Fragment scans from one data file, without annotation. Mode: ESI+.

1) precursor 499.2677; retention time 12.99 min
100.1135, 87 | 100.1151, 91 | 102.0918, 131 | 102.1269, 130 | 102.1285, 378 |
102.1333, 89 | 142.9415, 97 | 243.2361, 161 | 499.2697, 165 | 499.2733, 999

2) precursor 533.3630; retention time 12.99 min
135.0815, 74 | 177.1336, 71 | 363.9444, 33 | 465.1124, 59 | 467.2380, 48 |
531.3539, 73 | 533.3592, 632 | 533.3629, 246 | 533.3665, 400 | 533.3702, 999

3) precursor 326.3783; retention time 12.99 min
186.2216, 62 | 326.3734, 344 | 326.3820, 999

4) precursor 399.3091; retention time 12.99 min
107.0705, 46 | 121.0658, 45 | 165.0882, 54 | 193.1204, 46 | 231.0837, 48 |
357.1482, 44 | 399.3033, 473 | 399.3065, 214 | 399.3097, 999 | 399.3128, 582

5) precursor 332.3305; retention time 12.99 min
119.0865, 62 | 120.0888, 9 | 240.2753, 96 | 240.2827, 56 | 332.3299, 245 |
332.3327, 999

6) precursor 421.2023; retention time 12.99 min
149.0841, 92 | 176.0311, 75 | 225.0982, 96 | 239.0228, 90 | 342.0564, 99 |
385.0834, 78 | 419.2249, 81 | 421.2009, 290 | 421.2042, 769 | 421.2074, 999

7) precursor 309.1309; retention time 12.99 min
98.0967, 87 | 174.0137, 71 | 241.0426, 63 | 245.0806, 49 | 253.0459, 84 |
293.1440, 92 | 309.1272, 200 | 309.1299, 740 | 309.1327, 474 | 309.1355, 999

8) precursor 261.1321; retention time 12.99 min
261.1309, 447 | 261.1335, 999 | 261.1360, 866 | 261.1411, 192 | 261.1488, 165

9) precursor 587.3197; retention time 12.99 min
142.9415, 327 | 149.1015, 213 | 173.0790, 192 | 264.1734, 242 | 347.2608, 203 |
520.1360, 124 | 537.2970, 213 | 587.3181, 999 | 587.3220, 679 | 587.3258, 270

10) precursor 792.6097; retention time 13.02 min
98.0748, 45 | 128.1476, 109 | 129.1047, 89 | 129.1478, 45 | 130.1608, 999 |
131.1633, 74 | 790.5984, 50 | 792.5991, 48 | 792.6125, 46 | 792.6214, 64

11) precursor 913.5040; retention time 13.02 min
161.1205, 158 | 609.3931, 91 | 649.3698, 164 | 669.1944, 154 | 775.0617, 35 |
847.3729, 41 | 911.5040, 300 | 913.5042, 999

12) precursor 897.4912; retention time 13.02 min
105.0735, 143 | 190.0451, 79 | 223.1512, 71 | 225.1338, 99 | 713.4559, 77 |
771.3793, 106 | 892.5482, 258 | 893.5116, 131 | 893.5447, 91 | 897.4981, 999

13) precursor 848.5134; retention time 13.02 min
105.0703, 187 | 105.0719, 999 | 106.0738, 319 | 131.0873, 199 | 133.0870, 721 |
133.0888, 451 | 252.8800, 170 | 848.5141, 532 | 848.5187, 668 | 848.5233, 504

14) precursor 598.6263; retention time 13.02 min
254.2842, 36 | 268.2912, 54 | 268.3067, 43 | 592.6111, 9 | 598.6275, 179 |
598.6314, 999 | 598.6353, 385

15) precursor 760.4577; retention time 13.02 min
105.0703, 999 | 105.0719, 954 | 133.0851, 252 | 133.0870, 418 | 133.0888, 286 |
757.4681, 134 | 760.4547, 198 | 760.4590, 255 | 760.4634, 514 | 760.4677, 498

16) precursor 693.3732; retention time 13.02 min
98.0341, 224 | 139.0741, 190 | 524.1224, 129 | 559.2604, 137 | 559.2754, 143 |
691.4264, 157 | 693.3683, 227 | 693.3724, 176 | 693.3766, 999 | 693.3807, 926

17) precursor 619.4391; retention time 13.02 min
119.0520, 228 | 133.0851, 201 | 133.0870, 204 | 321.2520, 219 | 346.1662, 247 |
573.4570, 204 | 617.4753, 198 | 619.4324, 219 | 619.4403, 481 | 619.4442, 999

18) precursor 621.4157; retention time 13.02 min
149.0976, 85 | 278.1513, 69 | 603.4198, 136 | 619.4363, 78 | 619.4442, 140 |
619.4521, 75 | 621.4123, 248 | 621.4163, 234 | 621.4202, 633 | 621.4241, 999

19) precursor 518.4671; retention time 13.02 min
111.0926, 53 | 130.1608, 82 | 198.9681, 21 | 200.2363, 64 | 211.1802, 58 |
211.1848, 68 | 403.1936, 46 | 403.2444, 58 | 518.4687, 999 | 518.4723, 188

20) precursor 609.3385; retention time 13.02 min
609.2332, 6 | 609.3424, 999 | 609.3698, 13 | 609.3776, 6

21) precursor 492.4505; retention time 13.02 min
121.1023, 123 | 198.1509, 596 | 198.1554, 232 | 199.1487, 355 | 411.1334, 259 |
460.4110, 202 | 492.4537, 999 | 492.4572, 881

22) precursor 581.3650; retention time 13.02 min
105.0719, 206 | 183.1014, 116 | 372.1693, 114 | 430.1341, 132 | 455.2444, 141 |
567.3429, 130 | 579.3452, 104 | 579.3984, 183 | 581.3590, 911 | 581.3666, 999

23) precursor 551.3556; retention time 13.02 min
100.1151, 177 | 135.1201, 210 | 267.2852, 94 | 386.1882, 123 | 483.0968, 136 |
537.2970, 85 | 549.2232, 22 | 551.3510, 143 | 551.3547, 192 | 551.3585, 999

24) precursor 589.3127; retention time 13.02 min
127.0391, 284 | 142.0643, 351 | 511.0150, 45 | 587.3066, 156 | 587.4177, 31 |
589.3113, 492 | 589.3151, 999 | 589.3189, 462

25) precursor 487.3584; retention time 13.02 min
121.0658, 80 | 147.0708, 129 | 471.3289, 145 | 471.3323, 160 | 471.3357, 129 |
471.3391, 89 | 472.3552, 96 | 487.3575, 311 | 487.3610, 804 | 487.3645, 999

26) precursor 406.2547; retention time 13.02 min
118.0661, 91 | 193.1116, 82 | 196.1141, 130 | 196.1185, 74 | 212.0859, 85 |
367.1894, 73 | 390.2140, 98 | 406.2520, 161 | 406.2551, 999 | 406.2583, 490

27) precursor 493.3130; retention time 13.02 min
112.0524, 56 | 126.0667, 105 | 127.0355, 28 | 239.1670, 70 | 416.2793, 55 |
427.2091, 33 | 493.3062, 271 | 493.3132, 999 | 493.3167, 653 | 493.3202, 150

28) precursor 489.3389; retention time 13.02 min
194.1209, 45 | 229.1444, 39 | 452.1478, 16 | 487.3645, 41 | 489.3376, 253 |
489.3411, 751 | 489.3446, 999

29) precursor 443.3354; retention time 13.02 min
299.1621, 83 | 299.1648, 95 | 300.1715, 65 | 315.1857, 70 | 375.2057, 65 |
399.2528, 389 | 399.2560, 206 | 443.3336, 395 | 443.3369, 999 | 443.3403, 361

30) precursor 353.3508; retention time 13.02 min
125.1351, 366 | 310.3481, 362 | 353.3506, 421 | 353.3536, 999

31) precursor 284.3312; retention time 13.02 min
284.2940, 14 | 284.2967, 92 | 284.3313, 997 | 284.3340, 999 | 284.3367, 739

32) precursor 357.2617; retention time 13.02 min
357.2288, 110 | 357.2617, 999 | 357.2646, 719 | 357.2706, 206

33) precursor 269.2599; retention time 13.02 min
100.1135, 151 | 100.1151, 67 | 102.1285, 467 | 102.1301, 314 | 111.1192, 71 |
114.1278, 63 | 184.2365, 82 | 186.2238, 999 | 186.2259, 870 | 226.2567, 67

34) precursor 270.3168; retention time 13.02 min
186.2238, 13 | 186.2259, 9 | 270.3165, 183 | 270.3191, 999

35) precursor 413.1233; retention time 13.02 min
158.9635, 414 | 216.9207, 501 | 216.9254, 643 | 218.9199, 592 | 383.1199, 356 |
411.1526, 287 | 413.1191, 349 | 413.1224, 999 | 413.1256, 861 | 413.1288, 839

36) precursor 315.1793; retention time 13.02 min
103.0777, 182 | 197.0979, 153 | 299.1839, 128 | 311.1364, 195 | 315.1773, 999 |
315.1801, 450 | 315.1829, 260

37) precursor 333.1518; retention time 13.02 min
96.9263, 68 | 197.9819, 52 | 259.1200, 129 | 265.0320, 59 | 281.9621, 58 |
288.1197, 72 | 333.1514, 358 | 333.1543, 999

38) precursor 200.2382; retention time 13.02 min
116.1439, 28 | 116.1456, 77 | 200.2385, 347 | 200.2407, 999

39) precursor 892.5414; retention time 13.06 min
105.0687, 282 | 105.0719, 999 | 105.0833, 196 | 133.0870, 418 | 133.0888, 591 |
133.0906, 518 | 892.5341, 632 | 892.5388, 269 | 892.5435, 331 | 892.5482, 758

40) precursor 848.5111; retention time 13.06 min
105.0703, 999 | 105.0719, 181 | 105.0735, 330 | 106.0754, 171 | 133.0851, 267 |
147.0784, 240 | 848.5095, 294 | 848.5141, 496 | 848.5187, 855 | 848.5233, 243

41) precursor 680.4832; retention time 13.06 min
495.2737, 100 | 608.4027, 90 | 663.4509, 236 | 663.4550, 999 | 663.4591, 516 |
663.4631, 388 | 664.4526, 249 | 664.4608, 264 | 664.4648, 89 | 664.4771, 79

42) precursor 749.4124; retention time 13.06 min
545.2825, 84 | 609.3424, 96 | 730.4568, 72 | 744.4551, 79 | 747.3683, 120 |
749.4045, 236 | 749.4088, 999 | 749.4131, 302 | 749.4175, 226 | 749.4218, 227

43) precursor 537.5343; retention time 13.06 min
201.2415, 73 | 281.2991, 83 | 282.2833, 191 | 282.3072, 71 | 283.2878, 91 |
299.3097, 322 | 300.3057, 93 | 537.5352, 999

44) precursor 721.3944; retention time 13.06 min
105.0735, 109 | 177.1147, 87 | 186.0836, 82 | 554.3384, 52 | 651.2437, 56 |
719.4666, 26 | 721.3965, 999

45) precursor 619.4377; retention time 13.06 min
121.0675, 197 | 121.1023, 236 | 133.0888, 212 | 149.0996, 173 | 233.1952, 142 |
617.4753, 209 | 617.4871, 183 | 619.4363, 258 | 619.4403, 871 | 619.4442, 999

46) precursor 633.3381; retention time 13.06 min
98.0341, 80 | 100.1151, 115 | 117.0928, 108 | 135.0301, 105 | 324.1476, 125 |
411.2167, 91 | 633.3341, 430 | 633.3381, 281 | 633.3420, 323 | 633.3460, 999

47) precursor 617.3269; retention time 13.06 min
142.0624, 76 | 143.0719, 77 | 200.1043, 74 | 359.0291, 81 | 412.2332, 32 |
432.2014, 46 | 449.2693, 79 | 602.3489, 54 | 617.3183, 197 | 617.3340, 999

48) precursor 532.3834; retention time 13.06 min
107.0869, 270 | 117.0928, 276 | 121.0658, 237 | 133.0906, 249 | 340.1768, 267 |
515.3537, 234 | 515.3609, 309 | 515.3645, 423 | 532.3816, 270 | 532.3889, 999

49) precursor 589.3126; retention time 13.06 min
125.0609, 336 | 521.1781, 258 | 589.3113, 209 | 589.3151, 528 | 589.3189, 999

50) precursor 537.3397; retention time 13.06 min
127.0391, 52 | 142.0587, 32 | 219.0275, 40 | 233.0746, 42 | 471.2328, 70 |
519.4731, 40 | 535.3683, 77 | 535.3830, 53 | 537.3409, 265 | 537.3446, 999

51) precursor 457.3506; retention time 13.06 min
102.1301, 134 | 247.2127, 80 | 269.2290, 93 | 288.2619, 77 | 295.2283, 85 |
315.1857, 84 | 389.1284, 114 | 441.3030, 109 | 441.3262, 117 | 457.3508, 999

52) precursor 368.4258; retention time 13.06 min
368.3925, 21 | 368.3956, 48 | 368.4229, 593 | 368.4259, 999 | 368.4290, 633 |
368.4320, 394

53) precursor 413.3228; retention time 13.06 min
271.1616, 63 | 371.1609, 101 | 371.1639, 140 | 371.1670, 271 | 371.1700, 118 |
373.1699, 88 | 397.2944, 73 | 413.3215, 723 | 413.3247, 489 | 413.3279, 999

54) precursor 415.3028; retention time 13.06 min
119.0865, 807 | 359.1878, 125 | 373.1699, 490 | 415.2997, 999

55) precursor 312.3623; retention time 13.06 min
312.3306, 42 | 312.3613, 275 | 312.3641, 999 | 312.3669, 534 | 312.3697, 182

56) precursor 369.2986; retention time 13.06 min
95.0914, 91 | 207.2124, 59 | 269.2186, 69 | 270.3191, 195 | 369.2970, 469 |
369.3000, 999 | 369.3030, 608

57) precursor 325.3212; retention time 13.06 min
111.1209, 343 | 282.3204, 921 | 284.3233, 999

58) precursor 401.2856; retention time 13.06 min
105.0557, 51 | 123.0228, 32 | 199.0729, 37 | 199.0751, 31 | 300.1660, 58 |
300.1688, 58 | 311.0500, 48 | 355.2751, 45 | 401.2857, 402 | 401.2889, 999

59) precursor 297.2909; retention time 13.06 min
97.1038, 274 | 98.1061, 274 | 102.1285, 321 | 186.2238, 876 | 297.2873, 373 |
297.2900, 999 | 297.2927, 198

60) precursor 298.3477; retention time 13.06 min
111.1209, 32 | 114.1312, 40 | 186.2065, 27 | 186.2238, 130 | 186.2281, 24 |
254.2917, 14 | 298.3481, 361 | 298.3509, 999

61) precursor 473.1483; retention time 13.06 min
114.0265, 113 | 114.0299, 133 | 174.0554, 138 | 243.9488, 141 | 268.8946, 106 |
270.9482, 130 | 270.9795, 143 | 473.1455, 363 | 473.1489, 216 | 473.1523, 999

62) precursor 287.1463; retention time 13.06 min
100.9580, 236 | 184.0307, 315 | 215.1253, 332 | 220.0413, 46 | 252.9856, 220 |
287.1468, 477 | 287.1495, 999

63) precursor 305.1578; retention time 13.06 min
98.0341, 60 | 126.9768, 36 | 262.7063, 70 | 305.1585, 772 | 305.1613, 999

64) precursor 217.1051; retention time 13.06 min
185.0955, 110 | 217.1046, 333 | 217.1069, 999

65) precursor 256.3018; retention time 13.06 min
172.2111, 402 | 226.2353, 397 | 256.2991, 999 | 256.3016, 868 | 256.3041, 377

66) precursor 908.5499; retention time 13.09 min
105.0654, 433 | 105.0703, 628 | 105.0719, 999 | 105.0735, 291 | 132.0716, 249 |
133.0888, 917 | 906.5870, 260 | 908.5436, 402 | 908.5532, 388 | 908.5579, 611

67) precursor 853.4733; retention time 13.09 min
98.0325, 179 | 112.0507, 120 | 309.2272, 94 | 567.1472, 40 | 683.3101, 52 |
738.3881, 68 | 785.4481, 84 | 851.4212, 94 | 853.4698, 999 | 853.4790, 524

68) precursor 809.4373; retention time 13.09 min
155.0725, 120 | 216.9277, 123 | 226.1402, 99 | 419.1505, 115 | 659.1069, 133 |
804.4999, 214 | 807.4294, 111 | 809.4379, 416 | 809.4424, 257 | 809.4469, 999

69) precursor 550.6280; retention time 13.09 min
298.3509, 26 | 550.6277, 134 | 550.6314, 999 | 550.6351, 276

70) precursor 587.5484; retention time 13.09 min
130.1608, 337 | 201.1698, 65 | 283.2665, 29 | 290.2076, 44 | 587.5441, 259 |
587.5518, 999

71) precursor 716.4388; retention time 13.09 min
105.0703, 999 | 105.0719, 459 | 106.0754, 207 | 133.0888, 179 | 151.1015, 201 |
177.1126, 161 | 716.4306, 580 | 716.4348, 190 | 716.4391, 734 | 716.4433, 194

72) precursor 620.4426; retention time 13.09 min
121.0675, 194 | 133.0888, 181 | 233.1808, 260 | 603.4081, 196 | 603.4160, 329 |
620.4357, 999 | 620.4397, 441 | 620.4436, 209 | 620.4476, 716 | 620.4515, 219

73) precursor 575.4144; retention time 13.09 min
117.0928, 431 | 133.0870, 333 | 134.0897, 431 | 149.1343, 328 | 418.9338, 392 |
439.1478, 563 | 559.3912, 407 | 560.3896, 622 | 575.4075, 470 | 575.4189, 999

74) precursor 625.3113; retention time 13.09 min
142.9415, 77 | 369.2119, 154 | 455.2411, 61 | 472.1114, 81 | 595.3071, 94 |
623.3283, 74 | 623.4467, 69 | 625.3104, 269 | 625.3144, 528 | 625.3184, 999

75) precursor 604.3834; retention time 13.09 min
121.0675, 434 | 163.0782, 490 | 177.1294, 999 | 207.1032, 367 | 263.1624, 273 |
263.1676, 348 | 475.2446, 295 | 531.2993, 246 | 604.3829, 414 | 604.3907, 619

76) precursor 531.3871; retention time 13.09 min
101.0724, 218 | 279.1617, 216 | 515.3609, 289 | 515.3716, 263 | 516.3658, 463 |
531.3793, 260 | 531.3830, 365 | 531.3867, 289 | 531.3903, 957 | 531.3939, 999

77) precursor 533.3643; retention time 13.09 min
164.9238, 63 | 172.1157, 60 | 333.1860, 39 | 364.9430, 49 | 463.2943, 43 |
465.1056, 54 | 475.1378, 41 | 533.3629, 366 | 533.3665, 469 | 533.3702, 999

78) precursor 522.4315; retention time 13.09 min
100.0787, 247 | 112.0507, 281 | 145.1225, 999 | 145.1263, 223 | 235.0207, 254 |
385.1826, 165 | 386.2316, 247 | 399.1802, 227 | 455.2411, 216 | 455.2478, 182

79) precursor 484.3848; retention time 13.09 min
99.1167, 215 | 102.1301, 202 | 327.2018, 999 | 327.2047, 405 | 415.2128, 297 |
467.1253, 45 | 467.3542, 219 | 467.3576, 281 | 467.3610, 215 | 468.9099, 136

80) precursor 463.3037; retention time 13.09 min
95.0868, 116 | 130.1590, 94 | 142.9415, 74 | 228.1432, 81 | 458.3517, 99 |
461.3202, 106 | 461.3507, 89 | 463.2977, 286 | 463.3045, 421 | 463.3079, 999

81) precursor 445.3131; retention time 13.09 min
403.0255, 27 | 409.1588, 18 | 417.1793, 31 | 445.3156, 999

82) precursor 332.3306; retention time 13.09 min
108.0440, 74 | 119.0882, 48 | 212.2402, 46 | 241.2782, 41 | 332.3299, 284 |
332.3327, 999

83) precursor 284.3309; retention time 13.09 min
254.2917, 49 | 284.3287, 169 | 284.3313, 342 | 284.3340, 999

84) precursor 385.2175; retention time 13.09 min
102.0902, 103 | 140.1421, 155 | 184.0971, 119 | 231.0621, 152 | 285.1259, 106 |
345.0675, 121 | 385.2137, 191 | 385.2168, 556 | 385.2198, 999 | 385.2230, 482

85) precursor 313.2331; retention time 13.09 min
186.0922, 146 | 193.1599, 86 | 275.2126, 206 | 313.2361, 999

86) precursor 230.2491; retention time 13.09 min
114.1261, 97 | 212.2355, 138 | 212.2379, 140 | 212.2425, 108 | 213.2520, 164 |
230.2485, 535 | 230.2509, 999

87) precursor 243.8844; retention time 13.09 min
186.9102, 999

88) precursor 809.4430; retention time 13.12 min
107.9701, 135 | 126.0631, 128 | 129.0705, 128 | 155.0725, 85 | 171.0682, 103 |
675.1022, 96 | 809.4334, 196 | 809.4424, 353 | 809.4469, 999 | 809.4514, 739

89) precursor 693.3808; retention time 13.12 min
96.0167, 200 | 98.0341, 188 | 112.0507, 235 | 142.0606, 281 | 243.1178, 209 |
327.8539, 359 | 693.3766, 999 | 693.3807, 440 | 693.3849, 400 | 693.3891, 721

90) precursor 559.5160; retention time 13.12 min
100.1135, 51 | 559.5183, 999 | 559.5221, 988

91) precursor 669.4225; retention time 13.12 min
101.0597, 566 | 101.0613, 999 | 173.1185, 426 | 173.1206, 561 | 589.4340, 347 |
667.4500, 344 | 669.4193, 603 | 669.4233, 613 | 669.4274, 504 | 669.4315, 532

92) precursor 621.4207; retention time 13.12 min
146.9827, 178 | 165.0923, 202 | 165.0943, 124 | 470.1700, 122 | 485.1204, 117 |
621.4123, 415 | 621.4163, 417 | 621.4202, 413 | 621.4241, 999 | 621.4281, 260

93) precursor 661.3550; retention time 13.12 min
399.1265, 72 | 593.1191, 72 | 615.1764, 115 | 643.4036, 66 | 659.1961, 129 |
659.3016, 76 | 659.3463, 100 | 659.4071, 146 | 661.3483, 999 | 661.3604, 907

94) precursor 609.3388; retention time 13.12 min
609.3424, 999 | 609.3463, 192 | 609.3698, 7 | 609.3737, 5

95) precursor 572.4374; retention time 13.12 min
173.0811, 228 | 173.0852, 240 | 219.1772, 264 | 273.2473, 264 | 309.1911, 264 |
555.4104, 246 | 555.4141, 592 | 572.4319, 373 | 572.4357, 510 | 572.4432, 999

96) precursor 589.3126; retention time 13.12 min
112.0507, 122 | 112.0524, 119 | 113.0566, 160 | 142.0624, 136 | 142.0643, 78 |
421.2334, 92 | 480.1248, 109 | 589.3113, 434 | 589.3151, 937 | 589.3189, 999

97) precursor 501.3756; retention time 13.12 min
101.0978, 211 | 102.1285, 549 | 102.1301, 748 | 103.1307, 225 | 359.2088, 254 |
367.1894, 396 | 367.2076, 236 | 401.2541, 352 | 501.3764, 999 | 501.3800, 556

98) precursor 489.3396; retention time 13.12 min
423.2499, 53 | 489.3376, 279 | 489.3411, 999 | 489.3446, 730

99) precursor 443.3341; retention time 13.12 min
116.1099, 70 | 199.0751, 76 | 217.0813, 85 | 299.1648, 110 | 343.1913, 82 |
359.2207, 81 | 399.2465, 136 | 399.2528, 140 | 399.2591, 234 | 443.3369, 999

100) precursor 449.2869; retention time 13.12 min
95.0468, 59 | 98.0388, 79 | 127.0409, 49 | 128.0403, 49 | 156.0797, 49 |
211.1802, 72 | 449.2827, 128 | 449.2860, 249 | 449.2894, 999 | 449.2928, 896

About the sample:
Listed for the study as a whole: Penicillium atramentosum, Vibrio cholerae O1 biovar El Tor
MS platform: timsTOF fleX
Preparation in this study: LC-TIMS-MS/MS and MALDI-TIMS-qTOF imaging on a timsTOF fleX; samples at 1 mg/mL in methanol.
Run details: method: timsTOF fleX
Title: TIMSCONVERT Raw Data LC-TIMS-MS/MS MALDI-TIMS-qTOF-DD MAALDI-TIMS-qTOF-IMS
Repository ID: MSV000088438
